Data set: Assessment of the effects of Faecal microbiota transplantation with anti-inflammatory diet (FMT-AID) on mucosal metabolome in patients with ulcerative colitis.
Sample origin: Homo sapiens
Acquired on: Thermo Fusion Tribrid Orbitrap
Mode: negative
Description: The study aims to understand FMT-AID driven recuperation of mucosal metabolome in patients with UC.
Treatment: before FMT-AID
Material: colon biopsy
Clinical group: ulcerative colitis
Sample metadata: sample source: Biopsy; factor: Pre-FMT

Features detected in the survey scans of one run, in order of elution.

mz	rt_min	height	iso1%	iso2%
337.1665	9.26	1.8e4	-	-
462.2999	9.26	1.8e4	-	-
603.2839	9.26	1.7e4	-	-
357.1926	9.26	1.7e4	-	-
187.1340	9.29	2.8e5	-	-
227.1290	9.29	1.8e5	11	-
367.2128	9.29	1.5e5	-	-
399.2031	9.29	1.4e5	-	-
437.2165	9.29	9.3e4	-	-
431.2295	9.29	8.3e4	-	-
221.1184	9.29	7.8e4	-	-
371.2444	9.29	7.6e4	19	-
315.1355	9.29	5.8e4	-	-
201.1496	9.29	5.5e4	-	-
405.2059	9.29	4.8e4	-	-
445.1545	9.29	3.1e4	-	-
197.8079	9.29	3.0e4	-	-
389.1744	9.29	2.8e4	-	-
676.1641	9.29	2.7e4	-	-
307.0223	9.29	2.3e4	-	-
393.2290	9.32	1.8e5	23	-
294.1846	9.32	1.3e5	-	-
411.2396	9.32	1.1e5	19	-
403.2708	9.32	7.5e4	-	-
413.2554	9.32	6.7e4	-	-
299.1867	9.32	4.9e4	-	-
432.2246	9.32	4.2e4	-	-
415.2343	9.32	3.6e4	-	-
153.8685	9.32	3.3e4	-	-
279.1242	9.32	3.2e4	-	-
430.2819	9.32	3.1e4	-	-
283.1192	9.32	2.9e4	-	-
469.1544	9.32	2.4e4	-	-
155.8656	9.32	2.4e4	-	-
412.1985	9.32	1.9e4	-	-
271.1918	9.32	1.8e4	-	-
187.0071	9.35	2.8e5	8	-
658.1740	9.35	2.1e5	35	-
682.1512	9.35	1.4e5	38	-
632.1743	9.35	1.3e5	35	-
650.1406	9.35	1.2e5	40	25
73.3521	9.35	1.1e5	-	-
136.8916	9.35	1.0e5	-	-
728.1571	9.35	9.0e4	42	-
73.3528	9.35	4.9e4	-	-
73.4635	9.35	4.7e4	-	-
750.1388	9.35	3.3e4	-	-
644.1942	9.35	3.3e4	-	-
135.8947	9.35	3.3e4	-	-
746.1164	9.35	2.6e4	-	-
179.1077	9.35	2.4e4	-	-
399.2392	9.35	2.1e4	-	-
430.2273	9.35	2.0e4	-	-
239.0927	9.38	1.1e5	-	-
487.1935	9.38	8.3e4	-	-
392.2298	9.38	8.1e4	-	-
397.2214	9.38	8.1e4	-	-
365.2105	9.38	6.4e4	-	-
177.0921	9.38	5.9e4	-	-
668.1722	9.38	3.4e4	-	-
429.1595	9.38	2.9e4	-	-
309.1022	9.38	1.7e4	-	-
301.2025	9.41	1.6e5	-	-
233.1185	9.41	8.1e4	-	-
357.0624	9.41	5.6e4	-	-
189.1285	9.41	4.9e4	-	-
209.0820	9.41	4.4e4	-	-
173.1183	9.44	2.3e5	-	-
475.2686	9.44	1.8e5	-	-
451.2711	9.44	1.8e5	-	-
357.2653	9.44	9.5e4	-	-
421.2230	9.44	7.5e4	-	-
238.0724	9.44	6.5e4	-	-
416.2300	9.44	6.2e4	-	-
195.1028	9.44	5.7e4	-	-
389.2109	9.44	5.6e4	-	-
239.0600	9.44	4.3e4	-	-
381.2286	9.44	3.6e4	-	-
464.1840	9.44	3.1e4	-	-
293.1801	9.44	3.1e4	-	-
322.1150	9.44	3.1e4	-	-
301.1660	9.44	1.7e4	-	-
223.1341	9.46	7.4e4	-	-
432.2978	9.46	5.3e4	-	-
330.1750	9.46	4.4e4	-	-
329.1979	9.46	3.1e4	-	-
543.2567	9.46	1.7e4	-	-
672.4070	9.49	2.3e5	37	-
128.9498	9.49	2.0e5	-	-
686.4228	9.49	1.9e5	43	-
227.0483	9.49	1.5e5	-	-
504.3091	9.49	1.4e5	-	-
509.3008	9.49	1.2e5	-	-
383.2447	9.49	9.1e4	22	-
105.0626	9.49	9.0e4	-	-
241.1448	9.49	7.9e4	-	-
464.2772	9.49	6.4e4	-	-
173.4681	9.49	6.3e4	-	-
700.4388	9.49	5.0e4	-	-
640.4017	9.49	4.1e4	-	-
